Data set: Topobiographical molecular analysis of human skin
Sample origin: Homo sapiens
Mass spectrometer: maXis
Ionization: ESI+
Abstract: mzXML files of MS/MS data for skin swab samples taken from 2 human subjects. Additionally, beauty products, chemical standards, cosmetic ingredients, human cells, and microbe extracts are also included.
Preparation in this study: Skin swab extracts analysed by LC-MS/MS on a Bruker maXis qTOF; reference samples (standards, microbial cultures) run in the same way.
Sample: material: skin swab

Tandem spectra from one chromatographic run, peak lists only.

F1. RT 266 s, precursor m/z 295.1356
105.066=0.403 113.094=0.371 113.962=0.419 123.117=0.548 135.082=0.387 137.058=0.371 139.112=0.371 145.098=0.371 149.131=0.645 160.072=0.387 160.984=0.355 161.092=0.435 163.146=0.484 165.119=0.355 167.108=0.371 177.087=0.355 177.124=0.451 191.106=0.371 212.089=0.435 212.109=0.387 215.014=0.355 235.128=0.709 241.123=0.355 241.157=0.403 249.046=0.355 249.125=0.355 257.188=0.419 261.190=0.709 262.183=0.403 275.197=0.468 277.220=0.822 280.185=0.451 288.164=0.403 293.137=0.387 293.171=0.629 293.207=1.000

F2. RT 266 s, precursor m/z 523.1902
97.098=0.434 110.104=0.453 122.098=0.453 125.092=0.377 127.071=0.396 129.071=0.547 131.086=0.434 149.132=0.434 153.129=0.377 157.100=0.415 158.051=0.396 219.095=0.472 226.035=0.453 259.118=0.547 261.106=0.396 263.140=0.528 302.037=0.491 309.123=0.472 315.056=0.453 341.137=0.491 359.164=0.415 366.664=0.472 383.148=0.472 395.168=0.566 395.198=0.510 395.266=0.434 423.227=0.434 455.320=0.453 463.176=0.660 468.119=0.472 481.797=0.434 491.292=0.510 505.342=0.434 520.337=0.698 521.282=0.830 521.343=1.000

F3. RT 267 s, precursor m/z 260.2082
89.078=0.047 91.048=0.049 93.914=0.049 95.083=0.047 106.085=1.000 107.087=0.063 119.022=0.045 119.092=0.038 131.001=0.040 132.976=0.045 139.072=0.059 141.022=0.038 142.120=0.040 143.068=0.047 155.142=0.045 160.987=0.040 163.069=0.043 171.035=0.045 185.117=0.040 197.080=0.049 198.150=0.040 199.167=0.376 200.171=0.134 201.176=0.055 210.064=0.051 214.025=0.040 218.122=0.040 222.160=0.040 235.061=0.045 237.098=0.053 237.120=0.038 240.068=0.038 242.211=0.107 249.122=0.051 257.712=0.053 258.104=0.055

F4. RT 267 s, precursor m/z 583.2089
105.031=0.475 105.066=0.500 109.098=0.575 117.065=0.575 122.081=0.600 123.045=0.525 125.093=0.575 129.103=0.625 130.070=0.550 141.065=0.550 143.083=0.850 149.094=0.575 159.119=0.550 169.124=0.500 178.998=0.575 183.119=0.675 225.110=0.500 260.156=0.500 282.101=0.550 346.150=0.500 359.191=0.675 363.124=0.650 365.143=1.000 381.689=0.550 387.170=0.550 397.209=0.500 409.078=0.550 409.210=0.600 443.146=0.675 444.696=0.600 463.219=0.500 477.248=0.550 519.284=0.500 523.210=0.600 580.333=0.875 581.352=0.800

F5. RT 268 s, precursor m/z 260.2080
106.084=1.000 109.098=0.100 113.056=0.073 115.073=0.085 134.100=0.093 137.128=0.093 139.068=0.089 139.109=0.096 141.053=0.073 143.994=0.077 146.048=0.093 146.111=0.077 149.137=0.081 150.074=0.093 157.008=0.116 159.113=0.085 165.122=0.085 166.051=0.077 179.142=0.081 181.160=0.081 183.140=0.073 183.907=0.073 189.123=0.077 194.104=0.077 195.061=0.085 196.943=0.096 197.007=0.081 199.111=0.096 199.167=0.398 201.156=0.081 207.141=0.085 209.120=0.085 209.155=0.077 230.991=0.081 234.157=0.093 243.205=0.104

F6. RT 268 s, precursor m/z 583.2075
111.009=0.572 128.060=0.600 129.069=0.771 141.067=0.686 143.082=0.629 158.110=0.771 192.107=0.686 204.014=0.572 211.054=0.572 219.142=0.657 235.055=0.572 243.134=0.572 250.065=0.657 261.080=0.629 261.106=0.629 267.159=0.771 269.173=0.572 274.059=0.572 319.137=0.657 324.176=0.714 351.020=0.686 351.206=0.600 357.140=0.714 365.131=0.743 371.116=0.600 389.038=0.915 390.062=0.600 390.231=0.743 429.166=0.600 443.213=0.629 463.296=0.829 472.655=0.600 488.159=0.686 523.213=0.686 581.367=1.000 581.413=0.657

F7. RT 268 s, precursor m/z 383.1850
99.043=0.540 105.070=0.567 107.084=0.594 125.095=0.513 133.100=0.702 143.107=1.000 158.059=0.513 160.988=0.540 177.128=0.567 187.007=0.594 187.152=0.567 195.139=0.621 197.010=0.675 197.135=0.513 217.189=0.540 231.106=0.756 240.999=0.594 245.153=0.513 262.141=0.540 270.097=0.756 279.031=0.594 288.117=0.594 290.295=0.567 307.089=0.648 311.196=0.621 313.128=0.648 329.163=0.702 331.187=0.702 345.211=0.405 347.224=0.432 365.190=0.540 366.232=0.486 367.239=0.567 380.695=0.756 381.130=0.648 381.180=0.837

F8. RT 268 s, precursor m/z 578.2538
95.050=0.101 96.051=0.089 134.093=0.089 143.082=0.178 143.103=0.105 157.095=0.089 164.997=0.093 169.106=0.093 192.110=0.093 201.122=0.105 209.152=0.116 243.013=0.109 261.107=0.341 261.144=0.244 262.107=0.128 284.122=0.097 293.154=0.097 321.171=0.151 322.172=0.155 337.104=1.000 337.147=0.097 338.106=0.248 353.158=0.089 365.136=0.136 381.190=0.248 406.199=0.101 427.693=0.089 441.211=0.190 442.208=0.140 443.222=0.097 445.254=0.105 463.262=0.101 541.326=0.124 559.329=0.163 563.306=0.093 575.330=0.136

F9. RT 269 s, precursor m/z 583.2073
99.041=0.319 115.056=0.333 128.059=0.406 129.062=0.319 135.112=0.304 138.096=0.333 143.083=0.478 155.108=0.406 160.994=0.319 163.069=0.333 173.079=0.362 177.123=0.464 191.078=0.319 201.125=0.319 203.135=0.319 209.117=0.319 211.097=0.333 224.114=0.304 263.114=0.319 315.101=0.333 321.204=0.348 330.196=0.348 337.101=0.508 366.158=0.333 373.184=0.362 389.189=0.333 402.146=0.333 409.061=0.333 426.235=0.319 442.222=0.319 469.074=0.333 483.195=0.348 521.034=0.348 527.307=0.362 580.362=0.478 581.353=1.000

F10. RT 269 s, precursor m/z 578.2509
93.068=0.087 117.068=0.153 121.101=0.083 128.061=0.087 144.087=0.080 168.094=0.083 181.058=0.083 201.124=0.080 209.011=0.083 233.077=0.094 240.075=0.111 261.105=0.243 261.149=0.312 262.113=0.306 262.145=0.087 263.106=0.132 265.131=0.094 267.151=0.215 273.141=0.083 319.145=0.101 336.122=0.101 337.102=1.000 338.105=0.354 339.110=0.128 351.139=0.087 365.131=0.163 366.144=0.122 378.135=0.087 397.657=0.090 412.664=0.087 441.207=0.281 465.280=0.087 543.365=0.090 545.327=0.087 558.325=0.090 575.331=0.111

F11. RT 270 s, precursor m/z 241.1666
95.048=0.049 105.031=0.357 106.034=0.075 107.085=0.052 117.087=0.070 125.093=0.098 126.098=0.059 141.126=0.052 145.108=0.059 151.111=0.059 163.073=1.000 164.078=0.209 166.058=0.057 176.147=0.054 207.133=0.052 209.045=0.059 209.155=0.054 216.104=0.065 219.093=0.070 221.068=0.049 222.086=0.052 224.120=0.075

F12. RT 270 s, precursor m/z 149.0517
89.943=0.227 105.032=1.000 105.071=0.294 106.037=0.303 123.045=0.235 127.004=0.168 130.004=0.135 137.030=0.168 141.952=0.176 147.064=0.176

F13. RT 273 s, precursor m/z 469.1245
103.052=0.177 107.081=0.169 111.078=0.169 121.066=0.226 149.021=0.185 164.992=0.194 171.097=0.194 177.099=0.226 183.091=0.185 233.072=0.363 233.129=0.202 261.108=1.000 262.108=0.234 267.012=0.194 267.150=0.282 273.144=0.185 277.175=0.298 281.241=0.177 297.068=0.185 299.190=0.185 309.129=0.185 335.215=0.242 345.244=0.194 348.173=0.218 349.164=0.177 352.135=0.177 355.298=0.210 369.192=0.177 373.291=0.177 410.071=0.194 425.193=0.194 433.295=0.202 440.192=0.177 451.267=0.177 467.188=0.177 467.262=0.194

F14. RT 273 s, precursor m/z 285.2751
95.085=0.043 109.034=0.033 109.100=0.032 112.987=0.028 121.099=0.029 123.115=0.027 126.094=0.025 130.074=0.043 147.008=0.027 159.135=0.031 163.107=0.039 169.072=0.032 173.153=0.029 205.200=0.027 211.965=0.031 221.183=0.033 226.104=0.040 231.049=0.029 240.230=1.000 241.233=0.161 243.072=0.033 249.157=0.025 263.076=0.028 266.145=0.027 267.147=0.025 270.211=0.029 281.101=0.025 283.218=0.027

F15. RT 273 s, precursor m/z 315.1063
97.065=0.050 105.034=0.362 106.033=0.054 125.060=0.045 149.058=1.000 149.128=0.052 150.059=0.048 150.096=0.057 155.106=0.045 171.098=0.048 177.086=0.063 177.163=0.122 183.097=0.045 185.174=0.050 202.116=0.054 218.163=0.043 221.186=0.043 227.191=0.068 228.190=0.059 237.187=0.054 241.104=0.043 250.137=0.066 251.200=0.059 256.137=0.050 263.197=0.106 278.178=0.048 279.154=0.045 279.195=0.048 286.194=0.050 291.074=0.048 297.205=0.088 311.073=0.052 313.160=0.129 313.276=0.050

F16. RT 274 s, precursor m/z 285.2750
96.981=0.035 101.112=0.030 106.083=0.032 113.065=0.032 117.085=0.033 121.061=0.043 121.099=0.038 142.120=0.045 146.024=0.030 151.001=0.035 153.126=0.032 155.106=0.032 165.017=0.032 169.119=0.038 174.096=0.035 181.093=0.038 192.995=0.038 195.095=0.032 197.004=0.030 200.129=0.043 209.178=0.030 215.198=0.056 234.221=0.032 236.096=0.054 240.229=1.000 240.275=0.033 241.231=0.124 249.188=0.032 251.154=0.032 251.202=0.038 265.157=0.035 266.139=0.040 266.265=0.035 267.161=0.038 269.121=0.038 283.141=0.059

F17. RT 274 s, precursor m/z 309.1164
111.046=0.677 120.991=0.588 123.043=0.706 127.108=0.618 133.978=0.588 135.082=0.706 139.111=0.677 141.112=0.588 142.082=0.765 160.987=0.765 169.095=0.706 173.098=0.824 180.011=0.647 183.102=0.618 184.110=0.677 189.060=0.618 209.091=0.618 215.012=0.588 221.104=0.588 222.113=0.706 225.169=0.677 228.142=0.677 236.086=0.853 237.091=0.706 240.225=0.618 249.191=0.794 254.977=0.647 261.119=0.618 263.195=0.588 267.079=0.647 267.164=0.647 270.022=0.647 277.075=0.618 284.142=0.736 291.186=0.618 307.146=1.000

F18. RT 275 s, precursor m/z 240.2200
105.032=0.384 106.037=0.067 117.087=0.070 121.100=0.044 163.073=1.000 164.075=0.207 165.079=0.068 179.150=0.044 182.122=0.044 183.173=0.081 184.107=0.046 184.177=0.053 185.101=0.042 185.171=0.046 189.082=0.056 199.094=0.044 204.054=0.044 204.094=0.056 217.113=0.053 228.740=0.046 238.095=0.042

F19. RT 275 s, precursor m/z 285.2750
95.083=0.071 106.084=0.086 109.107=0.093 143.086=0.097 187.165=0.078 189.041=0.071 189.123=0.093 193.194=0.075 193.999=0.071 200.128=0.112 202.127=0.078 209.137=0.097 211.143=0.075 215.190=0.082 219.066=0.075 225.134=0.075 226.023=0.090 237.019=0.078 240.230=1.000 241.232=0.067 242.235=0.078 247.062=0.097 249.031=0.071 278.135=0.078 283.148=0.075

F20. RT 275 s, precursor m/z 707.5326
115.037=0.102 121.101=0.094 173.129=0.102 177.057=0.119 184.064=0.086 195.139=0.090 219.039=0.086 231.953=0.086 240.227=0.172 245.097=0.107 337.107=0.090 337.191=0.086 365.134=1.000 365.273=0.258 366.133=0.246 369.200=0.090 372.101=0.086 396.477=0.107 397.210=0.086 410.929=0.090 419.208=0.115 435.193=0.086 451.214=0.090 453.168=0.094 455.346=0.123 471.165=0.086 482.250=0.086 524.316=0.111 533.901=0.086 534.416=0.090 547.074=0.115 547.730=0.098 553.248=0.090 602.596=0.086 614.208=0.115 705.451=0.172

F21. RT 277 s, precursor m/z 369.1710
136.015=0.317 136.080=0.383 155.103=0.350 167.106=0.350 183.037=0.483 183.142=0.383 187.108=0.317 193.211=0.500 197.010=0.600 202.102=0.317 206.126=0.317 207.135=0.367 231.166=0.317 238.101=0.400 239.176=0.367 250.083=0.417 251.043=0.617 259.134=0.350 266.245=0.350 270.061=0.333 271.108=0.317 271.186=0.317 275.116=0.534 309.176=0.350 323.110=0.367 329.026=0.333 335.207=0.350 349.164=0.383 351.204=0.450 351.249=0.367 366.138=1.000 366.268=0.317 367.138=0.901 367.246=0.350

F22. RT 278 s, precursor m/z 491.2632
99.043=0.015 101.058=0.163 109.063=0.015 111.043=0.186 112.046=0.026 117.050=0.014 129.053=0.051 151.115=0.015 155.056=0.014 160.979=0.015 163.107=0.017 183.096=0.022 201.109=0.262 202.114=0.021 245.129=0.020 251.160=0.014 272.934=0.014 273.167=1.000 274.172=0.103 278.092=0.015 285.158=0.027 291.176=0.018 292.147=0.014 332.069=0.025 353.714=0.015 389.116=0.014 401.213=0.783 402.218=0.170 403.217=0.049 455.191=0.015 455.259=0.018 457.171=0.016 473.272=0.530 474.280=0.137 475.276=0.027 489.278=0.015

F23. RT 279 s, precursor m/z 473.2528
101.058=0.161 101.078=0.045 101.096=0.039 109.101=0.045 111.041=0.188 112.049=0.039 113.093=0.040 119.082=0.053 120.090=0.039 129.056=0.072 132.100=0.045 150.098=0.037 169.067=0.042 171.105=0.052 183.099=0.082 201.110=0.620 202.112=0.116 203.116=0.039 207.137=0.043 227.124=0.161 233.080=0.055 242.991=0.045 245.135=0.100 255.156=0.240 261.108=0.066 265.120=0.106 266.119=0.040 273.167=0.124 275.007=0.039 312.157=0.048 401.213=1.000 402.218=0.333 403.215=0.069 453.248=0.081 454.249=0.097 455.261=0.064

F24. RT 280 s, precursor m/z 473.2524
101.058=0.127 109.099=0.021 111.042=0.283 112.046=0.047 119.083=0.025 127.110=0.024 129.052=0.059 137.093=0.032 147.061=0.029 165.087=0.039 183.100=0.103 201.111=0.519 202.114=0.050 227.132=0.042 237.145=0.018 245.135=0.019 255.155=0.151 256.164=0.022 265.116=0.029 273.167=0.175 274.171=0.026 327.212=0.030 345.227=0.027 401.215=1.000 402.218=0.223 403.222=0.049 453.324=0.022 455.260=0.025

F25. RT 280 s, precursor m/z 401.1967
101.058=0.129 111.040=0.367 137.091=0.090 145.057=0.109 153.018=0.109 155.105=0.105 171.103=0.133 173.114=0.100 183.099=0.100 189.107=0.167 191.113=0.105 193.117=0.114 195.133=0.119 201.109=1.000 213.106=0.100 221.154=0.200 222.101=0.105 227.131=0.195 255.157=0.152 256.166=0.119 265.116=0.205 265.142=0.114 273.170=0.162 274.178=0.105 285.178=0.105 299.041=0.100 365.176=0.105 367.258=0.090 369.222=0.090 380.261=0.067 399.181=0.095 399.238=0.438 399.303=0.186

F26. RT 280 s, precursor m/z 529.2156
91.053=0.438 95.083=0.328 97.069=0.312 123.078=0.344 137.095=0.406 149.094=0.344 155.105=0.328 161.095=0.375 161.135=0.391 185.122=0.391 189.093=0.312 203.140=0.312 211.062=0.469 221.032=0.328 227.132=0.375 231.115=0.328 239.059=0.312 257.061=0.484 258.072=0.328 261.107=1.000 263.137=0.328 270.967=0.312 275.169=0.375 283.174=0.344 366.121=0.312 372.204=0.375 395.167=0.391 426.091=0.344 473.290=0.328 476.320=0.422 477.335=0.719 491.287=0.328 495.313=0.328 514.307=0.359 527.018=0.312 527.304=0.312

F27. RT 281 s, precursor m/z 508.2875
101.058=0.081 111.042=0.113 111.080=0.012 112.046=0.027 125.098=0.013 127.107=0.013 129.053=0.074 131.085=0.012 179.006=0.020 180.072=0.012 201.110=0.150 202.112=0.028 209.054=0.012 222.863=0.012 229.097=0.012 240.111=0.012 259.111=0.012 265.119=0.041 273.167=1.000 274.172=0.091 291.174=0.053 320.129=0.013 331.059=0.013 401.214=0.599 402.217=0.116 403.221=0.020 447.266=0.012 462.184=0.015 473.272=0.567 474.276=0.188 475.275=0.039 475.343=0.012 491.282=0.146 492.283=0.030 493.280=0.018 506.321=0.013

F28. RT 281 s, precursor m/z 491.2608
101.058=0.150 102.063=0.020 111.043=0.140 112.044=0.044 129.053=0.080 151.108=0.020 159.022=0.021 165.093=0.038 183.103=0.024 197.019=0.024 201.110=0.180 202.113=0.035 207.138=0.022 220.123=0.019 225.136=0.020 270.133=0.020 273.102=0.019 273.168=1.000 274.169=0.145 275.175=0.057 282.188=0.019 291.181=0.061 323.192=0.019 329.152=0.021 333.197=0.020 337.665=0.021 397.673=0.020 401.214=0.852 402.220=0.222 403.220=0.044 415.082=0.021 450.463=0.021 473.271=0.632 474.274=0.141 475.274=0.070 476.267=0.032

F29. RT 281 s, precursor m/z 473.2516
101.058=0.121 111.042=0.092 121.098=0.088 124.081=0.088 137.130=0.105 163.112=0.100 179.033=0.088 183.099=0.155 201.107=0.259 202.110=0.092 203.112=0.113 209.152=0.096 235.073=0.105 255.152=0.096 261.102=0.284 262.110=0.138 265.121=0.109 273.105=0.109 275.093=0.096 277.145=0.096 279.049=0.138 291.169=0.096 297.063=0.105 299.079=0.113 327.139=0.121 364.159=0.096 391.205=0.092 399.253=0.117 401.214=1.000 401.285=0.105 402.218=0.268 404.222=0.100 424.238=0.105 441.258=0.092 464.739=0.092 471.221=0.092

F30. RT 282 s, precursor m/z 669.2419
95.048=0.415 105.068=0.641 105.086=0.547 116.078=0.453 117.066=0.453 128.057=0.415 129.068=1.000 141.066=0.528 143.077=0.472 145.098=0.415 147.076=0.415 179.108=0.415 189.108=0.453 192.107=0.434 201.128=0.698 209.129=0.490 229.128=0.472 288.293=0.453 304.120=0.453 322.131=0.528 330.214=0.547 349.134=0.472 351.106=0.509 365.137=0.566 369.158=0.623 373.207=0.453 433.219=0.434 458.260=0.528 491.261=0.472 553.365=0.528 565.663=0.490 605.214=0.472 610.248=0.547 658.522=0.472 667.255=0.509 667.332=0.434

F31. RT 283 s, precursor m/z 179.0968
91.052=0.057 97.990=0.097 101.947=0.050 103.052=0.050 105.033=0.142 105.068=0.070 112.991=0.052 113.960=0.052 115.053=0.142 117.068=0.130 117.930=0.060 118.078=0.050 120.924=0.050 121.096=0.052 123.042=1.000 124.046=0.047 125.046=0.050 131.085=0.062 133.102=0.072 139.015=0.055 146.075=0.052 147.040=0.055 148.047=0.070 149.057=0.050 159.058=0.052 159.115=0.060 161.060=0.055 161.094=0.843 161.130=0.047 162.097=0.087 163.112=0.050 166.071=0.052 171.035=0.052 176.829=0.067 177.091=0.082 177.165=0.050

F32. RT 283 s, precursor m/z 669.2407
95.042=0.218 105.033=0.218 128.059=0.210 131.087=0.202 141.070=0.353 155.084=0.185 163.112=0.193 167.108=0.202 169.097=1.000 196.109=0.185 210.130=0.185 227.053=0.202 227.144=0.269 228.153=0.227 229.128=0.244 229.158=0.185 288.175=0.185 288.289=0.210 323.203=0.269 369.158=0.370 427.231=0.261 431.189=0.185 433.245=0.193 440.659=0.227 445.141=0.227 458.175=0.185 467.302=0.193 489.289=0.244 492.191=0.210 493.211=0.193 506.063=0.244 506.228=0.210 530.251=0.235 609.236=0.235 634.656=0.193 637.554=0.210

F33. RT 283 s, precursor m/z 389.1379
104.108=0.355 105.033=0.323 121.026=0.371 141.086=0.306 149.019=0.597 149.059=1.000 150.057=0.323 151.111=0.468 155.111=0.371 181.095=0.306 187.094=0.339 197.007=0.419 208.175=0.323 212.124=0.403 214.939=0.306 215.027=0.339 215.117=0.323 223.080=0.355 247.034=0.387 251.046=0.597 253.067=0.323 255.101=0.339 267.094=0.403 273.085=0.355 273.157=0.306 276.100=0.774 286.120=0.306 291.179=0.452 297.205=0.306 299.172=0.452 300.122=0.387 323.221=0.323 373.194=0.323 374.664=0.371 387.167=0.306 387.228=0.435

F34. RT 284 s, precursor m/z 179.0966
105.032=0.504 106.035=0.190 107.069=0.121 116.958=0.112 117.074=0.095 118.077=0.091 121.064=0.108 123.041=1.000 124.044=0.086 129.019=0.121 132.001=0.091 133.018=0.108 139.017=0.082 140.016=0.116 147.037=0.116 148.044=0.112 149.021=0.112 151.045=0.103 153.055=0.095 154.984=0.086 156.073=0.099 158.960=0.086 161.093=0.457 162.101=0.164 165.045=0.099 166.053=0.099 168.063=0.103 170.058=0.103 173.048=0.082 177.088=0.285 177.160=0.147

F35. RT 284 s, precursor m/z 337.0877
105.070=0.195 106.040=0.228 125.093=0.154 143.101=0.163 175.115=0.219 177.090=0.504 187.105=0.163 191.083=0.171 195.095=0.163 215.018=0.163 237.047=0.187 267.086=0.195 272.255=0.236 276.087=0.154 279.055=0.138 281.164=0.187 284.008=0.171 293.154=0.187 295.019=0.179 301.971=0.163 313.177=0.163 314.051=0.301 316.062=0.106 316.759=0.195 318.041=0.228 319.194=0.195 321.194=0.154 323.078=0.154 335.181=0.171 335.216=1.000

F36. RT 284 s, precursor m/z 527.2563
105.031=0.323 126.096=0.279 139.074=0.353 141.086=0.309 143.080=0.309 147.030=0.309 201.105=0.294 205.066=0.323 225.041=0.294 237.187=0.397 245.103=0.323 253.060=0.294 261.102=0.750 287.125=1.000 293.093=0.294 309.202=0.309 317.159=0.353 318.122=0.426 329.196=0.294 330.156=0.353 343.142=0.323 351.217=0.338 358.084=0.397 385.103=0.456 392.122=0.397 402.058=0.323 410.651=0.323 411.138=0.294 444.348=0.309 489.293=0.323 495.208=0.397 507.484=0.338 511.358=0.529 524.263=0.309 524.379=0.294 525.307=0.456

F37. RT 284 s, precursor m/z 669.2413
95.050=0.180 105.027=0.187 115.052=0.167 117.068=0.233 129.069=0.147 147.074=0.233 151.069=0.153 159.075=0.147 169.098=0.313 177.086=0.173 184.069=0.160 185.125=0.207 189.162=0.147 209.129=0.153 245.265=0.173 266.148=0.153 276.004=0.207 303.029=0.153 334.207=0.180 337.176=0.153 345.129=1.000 346.134=0.353 348.187=0.253 352.205=0.153 355.156=0.153 363.052=0.147 371.239=0.173 376.876=0.153 433.241=0.153 461.245=0.180 480.271=0.153 507.773=0.160 583.265=0.153 613.356=0.227 663.634=0.153 667.374=0.173

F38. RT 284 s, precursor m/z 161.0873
105.031=1.000 106.033=0.051 118.053=0.095 118.076=0.095 119.081=0.080 127.071=0.095 159.068=0.080 159.112=0.124

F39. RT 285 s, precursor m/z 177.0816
104.913=0.017 105.032=1.000 106.036=0.122 106.990=0.017 112.984=0.017 115.052=0.016 120.919=0.015 121.099=0.016 123.042=0.181 124.044=0.026 130.985=0.017 131.085=0.017 135.045=0.020 149.101=0.015 150.030=0.019 151.115=0.022 175.104=0.017

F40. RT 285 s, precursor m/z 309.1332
107.047=0.858 115.052=0.598 119.048=0.567 128.060=0.295 131.083=0.405 133.064=0.425 134.069=0.323 137.058=0.759 145.065=0.362 147.041=0.838 147.078=0.374 157.062=0.303 161.057=0.783 162.065=0.921 165.068=0.413 175.073=0.303 178.075=1.000 179.082=0.358 181.059=0.331 185.093=0.937 189.088=0.283 193.063=0.295 195.080=0.331 201.088=0.299 207.077=0.401 208.084=0.331 229.084=0.571 235.072=0.988 249.086=0.283 249.128=0.307 255.099=0.610 256.104=0.331 267.099=0.826 277.119=0.748 278.123=0.433 281.155=0.539
